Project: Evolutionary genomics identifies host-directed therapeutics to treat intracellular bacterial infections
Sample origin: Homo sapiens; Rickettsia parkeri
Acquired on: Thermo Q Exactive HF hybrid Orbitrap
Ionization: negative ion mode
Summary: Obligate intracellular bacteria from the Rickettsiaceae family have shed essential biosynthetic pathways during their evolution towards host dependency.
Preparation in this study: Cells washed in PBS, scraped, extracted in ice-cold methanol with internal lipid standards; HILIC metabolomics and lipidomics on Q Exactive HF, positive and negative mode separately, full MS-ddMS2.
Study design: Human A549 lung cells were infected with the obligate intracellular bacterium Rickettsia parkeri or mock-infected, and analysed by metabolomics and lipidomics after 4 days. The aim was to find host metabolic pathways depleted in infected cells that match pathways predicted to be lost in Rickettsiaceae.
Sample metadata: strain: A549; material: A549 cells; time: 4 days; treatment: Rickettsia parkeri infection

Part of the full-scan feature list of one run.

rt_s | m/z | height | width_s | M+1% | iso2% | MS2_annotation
381 | 792.5563 | 3.3e6 | 5 | 58 | - | C45H80NO8P [M-H]-
382 | 1264.8341 | 2.0e6 | 5 | - | - |
382 | 804.2941 | 1.9e6 | 4 | 38 | - |
382 | 1402.0638 | 1.8e6 | 4 | 94 | 41 | C78H151N2O14P2-
382 | 700.5297 | 1.1e8 | 5 | 44 | 11 |
382 | 818.3099 | 4.7e6 | 4 | 31 | 6 |
382 | 421.4052 | 1.9e6 | 5 | 28 | - |
383 | 730.5403 | 4.9e6 | 5 | 49 | 11 | PE 35:1, C40H78NO8P [M-H]-
384 | 395.3892 | 1.2e7 | 5 | 29 | 4 |
384 | 1452.0802 | 2.4e6 | 4 | 106 | 58 |
385 | 750.5453 | 9.5e7 | 5 | 47 | 13 | C43H78NO7P [M-H]-
385 | 856.6073 | 2.3e6 | 5 | 50 | - | C46H86NO8P [M+HCOO]-
386 | 870.6244 | 3.6e6 | 5 | 55 | - | PC 38:3, C46H86NO8P [M+CH3COO]-
386 | 726.5453 | 3.0e7 | 11 | 45 | - | C41H78NO7P [M-H]-
386 | 768.5557 | 9.2e6 | 9 | 50 | 13 | PE 38:3, C43H80NO8P [M-H]-
386 | 776.5608 | 4.9e6 | 6 | 48 | - | C45H80NO7P [M-H]-
389 | 820.6087 | 1.0e7 | 4 | 53 | 15 | PC 34:0, C42H84NO8P [M+CH3COO]-
389 | 806.5927 | 7.1e6 | 4 | 49 | 12 |
389 | 703.5481 | 3.0e6 | 6 | 25 | - |
391 | 855.6644 | 1.9e6 | 5 | 57 | 19 | SM 42:3;O2, C47H91N2O6P [M+HCOO]-
392 | 753.5636 | 4.7e6 | 5 | 29 | 5 |
392 | 728.5544 | 4.0e6 | 11 | 33 | 8 |
392 | 829.6091 | 4.2e6 | 6 | 46 | - |
392 | 869.6762 | 3.7e6 | 6 | 53 | 18 |
392 | 846.6239 | 5.4e7 | 6 | 52 | 15 | PC 36:1, C44H86NO8P [M+CH3COO]-
392 | 832.6088 | 3.3e7 | 6 | 50 | 16 |
393 | 738.5453 | 4.2e6 | 6 | 44 | - |
395 | 1556.1627 | 2.0e6 | 5 | 93 | 51 |
395 | 794.5715 | 3.4e6 | 9 | 49 | - | PE 40:4, C45H82NO8P [M-H]-
396 | 768.5559 | 5.7e7 | 6 | 49 | 13 | PE 38:3, C43H80NO8P [M-H]-
396 | 568.5313 | 8.4e6 | 4 | 40 | 9 |
396 | 565.5316 | 3.2e6 | 4 | 43 | 9 |
396 | 625.5056 | 2.6e6 | 11 | 37 | 11 |
396 | 582.5471 | 1.3e7 | 4 | 41 | 9 |
399 | 718.5405 | 1.1e7 | 4 | 40 | 12 | PE 34:0, C39H78NO8P [M-H]-
399 | 872.6395 | 1.1e7 | 9 | 49 | 16 | PC 38:2, C46H88NO8P [M+CH3COO]-
399 | 844.6080 | 8.2e6 | 5 | 50 | - | PS 40:1, C46H88NO10P [M-H]-
399 | 870.6247 | 6.3e6 | 5 | 57 | - | PS 42:2, C48H90NO10P [M-H]-
399 | 858.6234 | 6.2e6 | 9 | 55 | - | PC 38:2, C46H88NO8P [M+HCOO]-
399 | 802.5767 | 2.7e6 | 4 | 52 | 15 | C47H82NO7P [M-H]-
399 | 701.5370 | 2.4e6 | 6 | - | - |
399 | 842.6302 | 2.3e6 | 5 | 47 | - |
399 | 776.5611 | 1.6e7 | 4 | 49 | - | C45H80NO7P [M-H]-
399 | 651.5215 | 4.5e6 | 10 | 45 | - |
399 | 741.3216 | 4.1e6 | 3 | 33 | 9 |
399 | 856.6452 | 3.7e6 | 4 | 49 | - | C46H88NO7P [M+CH3COO]-
399 | 738.3473 | 2.3e6 | 6 | 35 | 11 |
400 | 627.5329 | 5.3e6 | 4 | 36 | 9 |
400 | 610.5423 | 2.4e6 | 5 | 39 | - |
400 | 624.5581 | 3.8e6 | 5 | 44 | 9 | C38H74NO5-
403 | 744.5564 | 1.2e8 | 6 | 46 | 12 |
403 | 752.5604 | 2.0e7 | 7 | 52 | - | C43H80NO7P [M-H]-
403 | 1490.1166 | 4.5e6 | 5 | 91 | 49 |
403 | 637.5055 | 3.0e6 | 9 | 44 | - |
403 | 714.5454 | 2.5e6 | 12 | 46 | 14 | C40H78NO7P [M-H]-
407 | 794.5717 | 2.9e6 | 5 | 52 | - | PE 40:4, C45H82NO8P [M-H]-
407 | 857.6792 | 2.4e6 | 5 | 56 | 17 |
407 | 820.5875 | 3.5e6 | 6 | 56 | 14 | PE 42:5, C47H84NO8P [M-H]-
408 | 770.5716 | 1.1e7 | 11 | 47 | 14 | PE 38:2, C43H82NO8P [M-H]-
409 | 842.6302 | 1.9e6 | 5 | - | - |
409 | 692.3411 | 2.5e7 | 5 | 35 | 9 |
410 | 856.6455 | 3.1e6 | 5 | 48 | - |
410 | 755.5768 | 2.2e6 | 8 | 29 | 8 |
410 | 830.6299 | 1.1e7 | 5 | 52 | - | PC O-36:2, C44H86NO7P [M+CH3COO]-
411 | 816.6141 | 7.1e6 | 5 | 50 | - | C44H86NO7P [M+HCOO]-
414 | 806.6296 | 1.1e7 | 5 | 47 | 13 | C42H86NO7P [M+CH3COO]-
414 | 778.5766 | 8.0e6 | 12 | 48 | - | C45H82NO7P [M-H]-
414 | 792.6138 | 7.4e6 | 6 | 51 | 14 |
414 | 752.5612 | 5.3e7 | 6 | 49 | 14 |
414 | 623.5741 | 6.9e6 | 5 | 41 | 10 |
414 | 609.5582 | 5.9e6 | 5 | 43 | 10 |
414 | 626.5486 | 4.0e6 | 6 | 38 | 9 |
415 | 529.4630 | 7.7e6 | 5 | 37 | 7 |
418 | 818.6300 | 1.0e7 | 6 | 47 | 15 |
418 | 832.6455 | 1.6e7 | 6 | 51 | 15 |
419 | 702.5455 | 2.4e6 | 5 | - | - |
423 | 728.5613 | 5.2e7 | 6 | 46 | 12 | C41H79NO7P-
423 | 844.6458 | 2.0e6 | 7 | 46 | 12 |
424 | 796.5873 | 6.5e6 | 5 | 54 | 13 | PE 40:3, C45H84NO8P [M-H]-
425 | 778.5765 | 4.1e6 | 6 | 52 | - |
426 | 871.6924 | 4.6e7 | 6 | 56 | 17 |
426 | 854.6771 | 3.2e6 | 6 | 53 | 14 |
426 | 857.6770 | 2.9e7 | 6 | 55 | 16 | SM 42:2;O2, C47H93N2O6P [M+HCOO]-
426 | 797.6510 | 2.1e6 | 6 | - | - |
427 | 677.5369 | 2.0e6 | 6 | 53 | - |
429 | 845.6774 | 1.4e7 | 5 | 56 | 16 |
429 | 831.6617 | 8.8e6 | 6 | 52 | 15 |
429 | 529.4629 | 7.3e7 | 5 | 39 | 9 |
429 | 754.5767 | 9.6e6 | 10 | 45 | - | C43H82NO7P [M-H]-
431 | 860.6395 | 3.9e6 | 6 | - | - |
431 | 897.7089 | 2.0e6 | 6 | 58 | 20 |
432 | 874.6560 | 5.2e6 | 7 | 47 | 16 | PC 38:1, C46H90NO8P [M+CH3COO]-
432 | 423.4209 | 5.8e6 | 5 | 31 | 5 |
433 | 798.6465 | 2.5e6 | 6 | 49 | 17 |
433 | 861.6415 | 4.0e6 | 9 | 46 | - |
433 | 844.6526 | 2.4e6 | 6 | 55 | 22 |
434 | 900.6715 | 4.4e6 | 10 | 58 | 18 | PC 40:2, C48H92NO8P [M+CH3COO]-
434 | 872.6403 | 4.2e6 | 6 | 50 | - |
435 | 886.6546 | 2.6e6 | 8 | - | - |
436 | 756.5888 | 2.4e6 | 11 | 45 | - |
